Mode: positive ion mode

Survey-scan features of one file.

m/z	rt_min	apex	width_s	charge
128.956	10.12	3.3e1	13	-
130.974	10.12	3.0e1	11	-
117.965	10.12	1.0e1	3	-
159.975	10.13	1.3e1	4	-
166.001	10.13	7.4e0	4	-
144.993	10.13	6.1e0	6	-
201.012	10.15	2.2e1	5	-
112.960	10.15	1.2e1	6	-
114.975	10.16	9.1e0	6	-
366.661	10.16	6.1e0	5	-
261.229	10.16	1.0e1	6	-
111.118	10.16	5.1e0	4	-
114.019	10.16	4.1e0	8	-
695.412	10.17	1.2e1	3	-
730.303	10.18	2.5e1	4	1
368.156	10.18	1.2e1	6	-
730.292	10.19	2.7e1	5	1
699.372	10.19	2.6e1	6	-
699.362	10.20	3.2e1	10	-
367.155	10.20	2.3e1	5	-
694.416	10.21	2.8e1	4	-
366.168	10.22	1.3e1	5	-
142.965	10.22	8.1e0	4	-
111.984	10.22	1.5e1	15	-
416.233	10.22	5.1e0	4	-
694.407	10.23	3.3e1	3	-
158.009	10.23	8.5e0	4	-
155.992	10.23	6.1e0	4	-
171.148	10.23	4.1e0	5	-
130.972	10.24	2.8e1	3	-
115.968	10.24	2.1e1	20	-
366.155	10.26	1.4e1	7	-
135.119	10.26	6.1e0	6	-
155.001	10.27	2.7e1	5	-
367.653	10.27	9.1e0	5	-
125.981	10.27	7.1e0	5	-
172.001	10.27	7.1e0	5	-
130.974	10.28	3.2e1	10	-
184.992	10.28	2.6e1	4	-
498.339	10.28	9.1e0	2	-
139.993	10.29	4.2e1	15	-
100.513	10.29	2.6e1	15	-
360.317	10.29	9.1e0	4	-
143.968	10.30	2.2e1	3	-
146.977	10.30	5.1e0	3	-
368.153	10.32	8.1e0	3	-
158.005	10.32	7.1e0	4	-
113.018	10.32	9.3e0	4	-
337.249	10.34	9.1e0	3	-
141.000	10.35	1.0e1	6	-
138.986	10.35	8.2e0	3	-
128.957	10.36	3.6e1	9	-
360.334	10.36	5.1e0	5	-
477.318	10.37	9.1e0	5	-
101.072	10.37	6.9e0	6	-
201.019	10.38	2.6e1	6	-
145.953	10.38	1.1e1	5	-
144.993	10.38	9.1e0	3	-
156.976	10.38	6.1e0	5	-
286.618	10.38	4.1e0	3	-
728.336	10.39	4.1e0	5	-
186.967	10.41	3.6e1	5	-
112.522	10.41	1.5e1	22	-
114.978	10.41	9.1e0	5	-
335.261	10.42	3.6e1	4	-
492.283	10.42	8.1e0	6	-
101.013	10.42	4.1e0	5	-
102.096	10.43	2.0e1	8	-
112.962	10.43	6.1e0	4	-
109.024	10.43	4.1e0	6	-
695.424	10.43	2.8e1	6	-
700.365	10.43	2.4e1	3	-
733.328	10.43	1.0e1	3	-
184.993	10.44	2.2e1	6	-
659.375	10.45	2.0e1	3	-
732.302	10.45	1.4e1	5	-
130.019	10.45	1.1e1	4	-
577.299	10.45	9.1e0	3	-
137.983	10.45	6.0e0	5	-
102.039	10.46	5.5e0	5	-
159.973	10.47	1.1e1	5	-
367.159	10.48	3.7e1	4	-
186.964	10.48	2.4e1	4	-
128.954	10.49	2.4e1	5	-
113.019	10.49	1.4e1	8	-
184.998	10.49	1.2e1	4	-
497.319	10.49	2.9e1	4	-
102.094	10.49	1.6e1	6	-
169.983	10.49	9.1e0	4	-
165.989	10.50	8.1e0	4	-
101.076	10.50	8.1e0	9	-
114.972	10.50	7.3e0	6	-
731.303	10.51	3.9e1	10	-
735.302	10.51	6.1e0	2	-
335.270	10.52	3.5e1	6	-
115.967	10.52	1.9e1	5	-
659.381	10.53	2.6e1	3	-
130.972	10.53	2.2e1	6	-
367.666	10.53	1.1e1	7	-
145.965	10.53	1.0e1	15	-
102.130	10.53	6.7e0	3	-
285.134	10.54	4.1e0	3	-
100.513	10.54	2.4e1	11	-
201.009	10.54	1.2e1	5	-
143.965	10.55	2.2e1	6	-
153.985	10.55	5.5e0	3	-
573.288	10.55	5.1e0	4	-
139.990	10.56	3.3e1	2	-
158.004	10.56	9.1e0	7	-
477.297	10.58	3.5e1	7	-
155.003	10.58	2.4e1	5	-
452.242	10.59	1.5e1	3	1
171.157	10.60	5.9e0	10	-
153.017	10.60	5.1e0	4	-
184.990	10.61	2.3e1	3	-
160.982	10.61	5.1e0	4	-
102.133	10.61	4.2e0	5	-
708.436	10.61	4.1e0	4	-
100.512	10.62	2.8e1	13	-
117.972	10.62	1.0e1	5	-
497.304	10.62	9.1e0	6	-
125.971	10.62	9.1e0	2	-
127.973	10.63	8.1e0	4	-
492.294	10.64	1.8e1	4	-
101.071	10.64	8.1e0	5	-
287.145	10.64	5.3e0	3	-
101.509	10.64	4.3e0	11	-
143.968	10.65	2.7e1	3	-
731.309	10.65	2.1e1	9	-
695.438	10.65	1.7e1	7	-
261.230	10.65	1.6e1	4	-
130.972	10.66	2.4e1	10	-
102.094	10.66	1.4e1	6	-
111.983	10.66	1.3e1	9	-
182.989	10.68	3.2e1	13	-
110.524	10.68	7.1e0	9	-
492.277	10.69	2.6e1	4	-
201.015	10.69	2.4e1	9	-
140.997	10.69	1.8e1	7	-
153.137	10.69	4.1e0	5	-
113.022	10.70	1.1e1	6	-
110.520	10.70	5.1e0	7	-
111.524	10.71	2.4e1	9	-
186.964	10.71	2.1e1	4	-
700.379	10.71	8.1e0	4	-
185.997	10.71	1.5e1	6	-
478.275	10.71	6.1e0	5	-
155.004	10.72	2.5e1	8	-
184.995	10.73	1.6e1	6	-
521.281	10.73	8.1e0	3	-
112.952	10.73	5.3e0	7	-
114.018	10.73	5.1e0	3	-
730.295	10.74	3.2e1	5	-
113.019	10.74	1.1e1	5	-
145.930	10.74	6.1e0	4	-
100.009	10.75	6.1e0	5	-
144.995	10.75	5.1e0	4	-
694.419	10.76	3.6e1	8	-
128.958	10.76	3.0e1	40	-
115.972	10.76	2.4e1	26	-
577.285	10.76	1.1e1	5	-
169.984	10.77	1.3e1	4	-
147.972	10.77	7.2e0	5	-
101.509	10.77	7.1e0	6	-
241.892	10.78	1.8e1	6	-
139.992	10.79	2.3e1	3	-
130.006	10.80	5.1e0	5	-
115.969	10.81	2.5e1	10	-
452.254	10.81	5.5e0	5	-
155.000	10.82	2.7e1	4	-
278.227	10.82	3.7e1	5	-
100.014	10.82	1.2e1	10	-
113.024	10.83	8.2e0	3	-
201.011	10.84	2.5e1	5	-
139.995	10.85	3.2e1	5	-
138.978	10.85	7.1e0	4	-
233.160	10.85	5.1e0	3	-
159.978	10.86	9.5e0	8	-
130.970	10.87	1.9e1	7	-
117.970	10.87	1.0e1	6	-
617.260	10.87	7.1e0	5	-
114.017	10.87	6.1e0	3	-
125.969	10.87	6.1e0	3	-
478.278	10.87	4.1e0	5	-
185.992	10.88	1.6e1	9	-
351.163	10.88	1.0e1	4	-
102.040	10.88	6.1e0	4	-
492.283	10.89	1.0e1	3	-
331.151	10.89	5.9e0	5	-
520.328	10.90	2.1e1	4	-
101.510	10.90	6.1e0	5	-
111.985	10.91	1.2e1	8	-
559.200	10.91	8.1e0	5	-
372.146	10.91	6.1e0	2	-
101.010	10.91	5.1e0	5	-
154.999	10.93	2.5e1	5	-
201.020	10.93	2.1e1	3	-
111.522	10.93	2.0e1	14	-
130.972	10.93	1.9e1	8	-
158.006	10.93	9.1e0	5	-
334.260	10.93	2.4e1	4	-
112.969	10.93	9.6e0	3	-
279.170	10.93	5.1e0	3	-
558.179	10.94	1.1e1	5	-
487.267	10.95	2.6e1	4	-
117.963	10.95	6.1e0	3	-
109.023	10.95	5.1e0	4	-
527.252	10.96	1.6e1	5	-
112.519	10.96	1.4e1	3	-
142.993	10.96	6.0e0	5	-
126.969	10.97	7.1e0	3	-
153.998	10.98	7.1e0	5	-
112.522	10.99	1.5e1	3	-
114.020	10.99	6.1e0	8	-
101.506	10.99	4.1e0	3	-
102.095	11.00	1.5e1	14	-
111.526	11.02	2.7e1	7	-
469.124	11.03	4.2e0	4	-
186.971	11.04	3.6e1	5	-
201.021	11.04	1.9e1	6	-
100.015	11.04	1.4e1	6	-
335.261	11.05	6.1e0	4	-
124.966	11.05	4.1e0	5	-
101.517	11.06	5.9e0	4	-
139.993	11.07	3.5e1	5	-
102.031	11.08	5.1e0	7	-
577.280	11.09	1.2e1	8	-
338.281	11.09	5.4e0	3	-
184.993	11.09	2.4e1	9	-
487.255	11.09	2.0e1	5	-
137.975	11.09	7.1e0	4	-
559.184	11.09	6.1e0	7	-
278.233	11.10	2.4e1	3	-
633.208	11.10	2.0e1	4	1
637.207	11.10	1.2e1	4	-
581.297	11.10	1.2e1	4	-
337.280	11.10	9.1e0	7	-
112.966	11.11	7.1e0	5	-
596.309	11.12	8.9e0	4	-
110.522	11.12	8.8e0	5	-
114.974	11.12	8.1e0	6	-
597.308	11.12	6.1e0	2	-
334.265	11.13	2.2e1	2	-
130.973	11.13	2.1e1	10	-
141.001	11.13	1.7e1	6	-
561.260	11.13	1.5e1	4	-
185.991	11.13	1.3e1	5	-
107.074	11.13	5.1e0	4	-
635.208	11.14	1.7e1	5	-
102.134	11.14	7.6e0	6	-
111.526	11.15	2.6e1	6	-
201.014	11.15	1.6e1	4	-
108.959	11.15	4.1e0	3	-
155.002	11.16	2.6e1	8	-
101.078	11.16	9.1e0	2	-
139.993	11.17	2.5e1	3	-
111.523	11.17	2.4e1	9	-
636.203	11.17	9.1e0	4	-
165.998	11.17	8.1e0	5	-
596.322	11.17	8.1e0	5	-
144.996	11.17	5.6e0	7	-
632.218	11.18	1.5e1	4	-
169.986	11.18	1.0e1	7	-
158.005	11.18	8.1e0	7	-
143.969	11.19	2.3e1	6	-
112.524	11.20	1.8e1	21	-
158.968	11.20	4.2e1	21	-
505.258	11.22	2.2e1	6	-
140.999	11.22	1.7e1	3	-
196.000	11.22	5.1e0	4	-
353.278	11.23	4.2e1	6	-
110.023	11.23	4.0e1	134	-
291.202	11.23	6.1e0	4	-
124.967	11.23	6.1e0	4	-
137.975	11.23	6.1e0	4	-
182.195	11.23	4.1e0	5	-
101.109	11.24	4.1e0	4	-
185.992	11.25	1.1e1	6	-
146.983	11.25	4.1e0	6	-
201.010	11.26	2.1e1	5	-
141.005	11.26	1.6e1	4	-
523.310	11.26	2.1e1	8	-
115.970	11.27	2.1e1	5	-
259.211	11.27	1.3e1	6	-
112.961	11.27	9.1e0	3	-
169.990	11.27	8.1e0	5	-
101.010	11.28	8.1e0	4	-
172.004	11.28	5.1e0	6	-
527.247	11.29	2.5e1	6	-
101.078	11.29	8.8e0	4	-
468.132	11.30	6.1e0	5	-
155.005	11.31	2.5e1	6	-
112.520	11.31	1.4e1	4	-
110.530	11.31	4.1e0	6	-
111.525	11.31	2.6e1	8	-
101.509	11.31	1.1e1	6	-
113.019	11.32	1.6e1	7	-
139.992	11.33	3.5e1	11	-
507.277	11.33	2.0e1	4	-
201.014	11.34	1.6e1	5	-
158.004	11.34	7.1e0	5	-
140.996	11.35	2.1e1	7	-
142.992	11.35	9.7e0	6	-
471.144	11.35	9.5e0	5	-
145.966	11.35	8.1e0	5	-
489.276	11.36	1.7e1	6	-
596.333	11.36	9.1e0	4	-
139.996	11.37	3.3e1	5	-
142.999	11.37	9.7e0	6	-
240.099	11.37	6.1e0	3	-
158.973	11.37	3.0e1	8	-
353.282	11.38	3.5e1	5	-
143.964	11.38	2.6e1	5	-
165.994	11.38	1.3e1	4	-
542.342	11.39	1.7e1	4	-
632.212	11.40	1.6e1	5	-
502.330	11.40	6.1e0	5	-
506.261	11.40	5.1e0	6	-
153.989	11.40	5.1e0	5	-
115.969	11.41	2.5e1	17	-
635.213	11.41	2.4e1	5	-
130.974	11.41	2.1e1	8	-
143.967	11.41	2.0e1	5	-
619.268	11.41	1.5e1	7	-
241.897	11.41	1.5e1	6	-
100.013	11.41	9.1e0	3	-
452.247	11.42	2.8e1	8	-
102.095	11.42	1.6e1	7	-
101.070	11.42	7.1e0	4	-
101.013	11.42	5.1e0	4	-
112.968	11.42	7.6e0	8	-
480.316	11.43	1.3e1	5	-
155.001	11.44	3.3e1	3	-
182.989	11.44	2.9e1	4	-
635.224	11.44	2.3e1	4	-
333.256	11.45	4.4e1	4	-
128.958	11.46	2.8e1	23	-
620.279	11.46	6.1e0	3	-
507.278	11.47	2.1e1	4	-
287.632	11.47	1.3e1	9	-
543.249	11.48	5.1e0	5	-
130.973	11.48	1.8e1	5	-
538.315	11.49	1.8e1	6	-
632.209	11.50	7.1e0	6	-
113.021	11.51	2.0e1	19	-
561.215	11.51	1.5e1	7	-
497.338	11.51	1.4e1	4	-
109.027	11.51	5.1e0	5	-
110.527	11.52	6.4e0	4	-
111.526	11.53	2.6e1	2	-
130.018	11.53	7.1e0	3	-
506.257	11.53	6.1e0	4	-
101.075	11.53	1.0e1	7	-
140.998	11.54	1.9e1	5	-
532.360	11.54	1.7e1	8	-
101.518	11.54	5.1e0	4	-
165.992	11.55	1.1e1	10	-
128.957	11.57	1.9e1	18	-
145.964	11.58	1.3e1	5	-
538.322	11.58	1.3e1	5	-
542.337	11.58	8.0e0	5	-
334.264	11.59	9.1e0	5	-
142.965	11.59	6.1e0	7	-
537.309	11.60	3.3e1	3	-
579.293	11.61	3.2e1	3	-
159.976	11.62	8.1e0	6	-
489.259	11.63	1.3e1	4	-
223.993	11.63	1.1e1	8	-
596.311	11.63	5.1e0	4	-
479.312	11.64	3.9e1	4	-
337.284	11.64	3.0e1	5	-
185.997	11.65	1.0e1	2	-
125.966	11.65	9.7e0	5	-
171.999	11.65	4.1e0	4	-
182.975	11.66	2.6e1	4	-
507.278	11.66	1.9e1	6	-
124.967	11.66	4.1e0	7	-
130.976	11.67	1.8e1	9	-
145.958	11.68	1.1e1	6	-
101.072	11.68	8.1e0	3	-
452.260	11.69	1.6e1	4	-
454.299	11.69	8.1e0	5	-
101.013	11.69	5.1e0	3	-
184.997	11.69	2.5e1	6	-
100.016	11.69	1.6e1	4	-
107.069	11.69	4.1e0	3	-
142.973	11.70	8.1e0	3	-
529.268	11.71	8.1e0	4	-
489.270	11.72	2.8e1	16	-
580.312	11.72	1.0e1	4	-
596.342	11.72	7.1e0	5	-
284.927	11.74	4.1e0	3	-
167.995	11.75	5.1e0	5	-
113.015	11.75	1.1e1	5	-
101.078	11.75	1.0e1	12	-
117.962	11.75	8.2e0	4	-
121.125	11.75	4.1e0	10	-
111.527	11.76	3.3e1	15	-
496.356	11.76	3.0e1	13	-
497.345	11.76	1.4e1	6	-
